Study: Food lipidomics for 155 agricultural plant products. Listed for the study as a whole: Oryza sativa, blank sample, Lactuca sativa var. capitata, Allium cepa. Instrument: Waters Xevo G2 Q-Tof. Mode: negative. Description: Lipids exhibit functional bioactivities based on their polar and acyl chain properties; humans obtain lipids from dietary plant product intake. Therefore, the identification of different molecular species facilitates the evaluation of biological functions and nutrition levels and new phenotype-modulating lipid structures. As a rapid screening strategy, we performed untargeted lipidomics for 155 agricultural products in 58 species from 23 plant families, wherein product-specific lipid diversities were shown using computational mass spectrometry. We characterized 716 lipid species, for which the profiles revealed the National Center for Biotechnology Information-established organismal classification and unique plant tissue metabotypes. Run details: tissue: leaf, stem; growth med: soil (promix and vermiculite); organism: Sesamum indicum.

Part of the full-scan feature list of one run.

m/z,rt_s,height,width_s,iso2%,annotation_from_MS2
730.658,397,7.5e2,5,-,
740.684,397,3.2e3,5,-,
731.657,397,8.1e2,5,-,
1059.787,398,7.7e2,4,-,
877.674,399,7.9e2,6,-,
887.701,399,4.0e3,6,-,
782.687,399,1.4e3,5,-,
799.678,401,7.7e2,4,-,
158.975,401,1.3e3,26,-,
913.720,402,1.9e3,5,-,
451.454,402,2.4e3,4,-,
452.458,402,1.3e3,3,-,
671.466,404,7.5e2,12,-,
1419.921,404,7.3e2,3,-,
1447.967,405,1.0e3,6,-,
1446.953,405,1.8e3,6,-,
109.042,406,8.2e2,4,-,
784.706,406,1.5e3,3,-,
1445.957,407,1.8e3,7,-,
801.694,407,8.7e2,7,-,
898.682,407,8.4e2,2,11,
774.681,408,7.8e2,7,-,
1035.781,409,9.7e2,3,-,
559.512,410,1.1e4,6,9,
176.844,411,1.5e3,8,-,
862.621,414,1.6e3,5,28,
180.839,416,7.8e2,7,-,
1448.965,417,1.2e3,2,-,
882.704,418,1.2e3,5,-,
901.724,418,1.0e3,5,28,
1448.993,418,8.9e2,3,-,
1447.967,420,1.0e3,8,-,
882.696,421,7.4e2,4,-,
733.511,422,1.4e3,8,-,
636.522,424,2.5e3,9,14,
637.522,424,9.5e2,5,-,
573.527,425,5.3e4,8,9,C38H69O3-
1037.800,426,8.3e2,6,-,
932.716,426,7.9e2,2,-,
915.735,426,2.6e3,5,24,
795.623,430,1.2e3,3,-,
795.632,430,1.3e3,5,28,
695.471,430,8.6e2,3,-,
561.528,430,1.5e3,9,-,
109.041,431,8.5e2,4,-,
480.491,431,1.2e3,4,-,
479.485,432,2.3e3,5,-,
587.541,435,6.0e3,8,-,
180.837,436,7.2e2,3,-,
561.523,438,1.1e3,4,-,
747.517,438,7.4e2,2,-,
1450.993,438,7.4e2,2,-,
507.515,440,8.8e2,5,-,
158.976,440,1.2e3,19,-,
100.936,445,9.4e2,2,-,
180.838,445,9.5e2,2,-,
109.040,445,8.6e2,3,-,
601.555,449,8.8e3,8,-,C40H73O3-
602.557,449,3.5e3,3,-,
943.760,453,9.5e2,7,-,
299.199,453,9.0e2,4,-,
603.560,453,8.8e2,9,-,
178.842,456,2.0e3,44,-,
176.843,456,1.3e3,10,-,
671.469,457,7.3e2,2,-,
938.532,463,8.8e2,1,-,
180.839,465,1.0e3,2,-,
862.687,468,7.6e2,3,-,
748.615,470,7.6e3,7,24,
176.846,472,1.0e3,4,-,
197.811,478,9.2e2,2,-,
971.789,478,1.0e3,4,-,
109.040,478,7.6e2,7,-,
972.788,480,8.4e2,1,-,
180.842,481,8.5e2,2,-,
158.975,482,1.2e3,13,-,
176.844,486,1.2e3,12,-,
180.839,486,7.8e2,7,-,
299.205,486,7.8e2,3,-,
178.841,490,1.6e3,2,-,
299.200,492,8.2e2,3,-,
180.841,493,7.7e2,9,-,
158.976,495,1.1e3,6,-,
299.201,500,7.6e2,8,-,
180.841,510,9.2e2,4,-,
100.931,510,1.7e3,2,-,
180.839,512,8.6e2,5,-,
100.933,513,1.4e3,8,-,
178.844,517,1.6e3,4,-,
176.844,518,1.2e3,41,-,
178.842,527,2.2e3,61,-,
180.842,528,8.7e2,3,-,
1049.856,531,1.3e3,4,23,
158.975,533,1.0e3,12,-,
180.838,535,8.8e2,4,-,
180.841,538,9.9e2,6,-,
176.844,546,9.4e2,9,-,
158.973,547,7.3e2,3,-,
100.933,548,1.4e3,6,-,
180.841,550,9.1e2,2,-,
100.934,551,1.1e3,4,-,
146.970,551,7.2e2,2,-,
219.840,551,7.4e2,1,-,
176.844,552,1.3e3,7,-,
158.976,553,9.9e2,12,-,
299.200,555,7.6e2,7,-,
158.974,558,1.2e3,3,-,
178.842,560,1.9e3,20,-,
109.040,561,8.1e2,3,-,
180.839,563,1.0e3,8,-,
299.203,563,7.4e2,3,-,
176.844,565,9.9e2,4,-,
180.841,568,8.8e2,3,-,
180.840,571,1.0e3,11,-,
158.975,573,1.1e3,5,-,
176.844,577,1.1e3,6,-,
100.934,579,1.2e3,35,-,
178.842,582,1.9e3,23,-,
1003.845,583,7.3e2,9,-,
1002.843,584,1.1e3,7,-,
1002.837,585,8.5e2,3,-,
176.846,585,8.7e2,2,-,
299.200,586,7.5e2,4,-,
299.204,590,7.8e2,6,-,
180.841,591,9.6e2,4,-,
109.040,592,7.2e2,7,-,
176.844,598,1.5e3,16,-,
100.930,599,8.7e2,3,-,
180.839,599,1.1e3,18,-,
178.842,601,1.9e3,30,-,
109.040,603,7.9e2,3,-,
158.976,612,8.8e2,6,-,
176.842,612,9.6e2,3,-,
299.200,613,8.2e2,3,-,
219.847,614,7.8e2,4,-,
109.043,617,8.1e2,2,-,
176.844,620,1.1e3,7,-,
299.202,623,7.9e2,3,-,
178.843,624,2.0e3,34,-,
176.845,633,1.6e3,16,-,
299.203,633,7.6e2,5,-,
109.035,638,8.9e2,1,-,
100.932,638,8.5e2,1,-,
109.041,639,7.2e2,3,-,
176.846,649,9.3e2,2,-,
180.842,649,7.3e2,3,-,
109.039,651,8.3e2,1,-,
158.976,653,9.8e2,8,-,
180.842,657,9.0e2,7,-,
158.977,664,7.9e2,2,-,
176.847,670,9.5e2,2,-,
100.936,672,1.3e3,1,-,
299.198,680,7.2e2,3,-,
176.844,682,1.4e3,21,-,
109.041,683,7.9e2,8,-,
180.840,695,9.0e2,9,-,
180.841,709,8.8e2,15,-,
158.977,710,1.1e3,3,-,
146.968,710,8.7e2,1,-,
109.042,712,7.8e2,2,-,
109.040,714,7.3e2,4,-,
180.842,720,8.8e2,3,-,
176.845,721,1.2e3,3,-,
158.976,725,1.0e3,14,-,
144.882,733,7.6e2,1,-,
180.841,734,9.5e2,7,-,
109.040,734,7.2e2,12,-,
100.933,735,8.6e2,3,-,
180.840,738,1.0e3,4,-,
176.845,742,1.1e3,20,-,
100.936,743,7.6e2,3,-,
180.838,748,9.1e2,1,-,
100.934,751,1.0e3,3,-,
322.714,753,7.2e2,1,-,
176.843,756,1.3e3,7,-,
158.975,756,1.1e3,3,-,
180.840,762,8.2e2,5,-,
180.838,766,7.7e2,3,-,
219.848,766,7.8e2,7,-,
142.875,767,7.8e2,1,-,
180.840,774,1.0e3,5,-,
176.843,778,1.5e3,25,-,
180.840,785,1.5e3,5,-,
176.843,786,1.3e3,22,-,
178.842,790,2.4e3,33,-,
180.841,792,7.8e2,8,-,
180.838,794,9.0e2,3,-,
322.715,798,8.3e2,1,-,
180.839,803,1.2e3,6,-,
178.842,809,1.8e3,13,-,
176.846,815,8.6e2,3,-,
178.843,818,1.4e3,11,-,
176.843,819,7.3e2,6,-,
180.836,822,9.9e2,2,-,
176.845,824,1.0e3,5,-,
180.840,830,8.1e2,6,-,
180.842,846,7.6e2,9,-,
219.844,854,1.0e3,4,-,
180.840,858,8.1e2,6,-,
176.844,861,1.0e3,12,-,
